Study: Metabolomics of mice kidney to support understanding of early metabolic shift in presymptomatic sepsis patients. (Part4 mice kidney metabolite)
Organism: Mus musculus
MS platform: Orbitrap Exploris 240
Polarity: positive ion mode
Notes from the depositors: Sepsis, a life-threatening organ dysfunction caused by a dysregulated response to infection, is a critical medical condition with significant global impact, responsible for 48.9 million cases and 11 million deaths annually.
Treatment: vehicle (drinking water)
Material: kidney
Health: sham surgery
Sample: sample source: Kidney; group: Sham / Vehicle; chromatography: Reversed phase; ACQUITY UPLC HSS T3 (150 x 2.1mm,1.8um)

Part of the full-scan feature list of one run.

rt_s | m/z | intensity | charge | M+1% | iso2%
287 | 118.086 | 9.9e5 | - | - | -
287 | 80.049 | 8.5e5 | - | - | -
287 | 315.166 | 2.3e5 | - | - | -
287 | 303.180 | 1.5e5 | - | - | -
287 | 218.139 | 1.0e6 | 1 | 10 | -
287 | 166.072 | 5.0e5 | - | - | -
287 | 286.187 | 3.0e5 | - | - | -
288 | 233.113 | 6.4e5 | - | - | -
288 | 303.145 | 4.7e5 | 1 | 18 | -
288 | 264.144 | 3.7e5 | 1 | 14 | 10
288 | 427.230 | 2.3e5 | - | - | -
288 | 269.150 | 2.0e5 | - | - | -
288 | 301.187 | 1.5e5 | - | - | -
289 | 388.173 | 1.1e6 | - | - | -
289 | 359.240 | 4.1e5 | - | - | -
289 | 339.059 | 2.2e5 | - | - | -
289 | 488.265 | 2.1e5 | - | - | -
289 | 397.124 | 4.4e5 | - | - | -
289 | 229.155 | 3.5e5 | - | - | -
289 | 236.128 | 3.3e5 | 1 | 15 | -
289 | 72.044 | 1.6e5 | - | - | -
290 | 117.959 | 9.6e5 | - | - | -
290 | 410.217 | 1.6e5 | - | - | -
291 | 156.138 | 3.0e5 | - | - | -
291 | 88.076 | 2.4e5 | - | - | -
291 | 384.188 | 1.7e5 | - | - | -
292 | 215.103 | 4.6e5 | - | - | -
292 | 397.208 | 1.9e5 | - | - | -
292 | 388.219 | 1.6e5 | - | - | -
292 | 185.092 | 1.6e5 | - | - | -
292 | 252.159 | 9.7e5 | 1 | 15 | -
292 | 359.265 | 4.9e5 | 1 | 19 | -
292 | 407.251 | 1.6e5 | - | - | -
292 | 288.155 | 1.5e5 | - | - | -
293 | 205.118 | 8.5e5 | - | - | -
293 | 306.166 | 4.5e5 | - | - | -
293 | 366.693 | 3.5e5 | 2 | 33 | -
293 | 345.213 | 1.7e5 | - | - | -
294 | 129.055 | 2.3e5 | - | - | -
294 | 424.207 | 1.9e5 | 2 | 51 | -
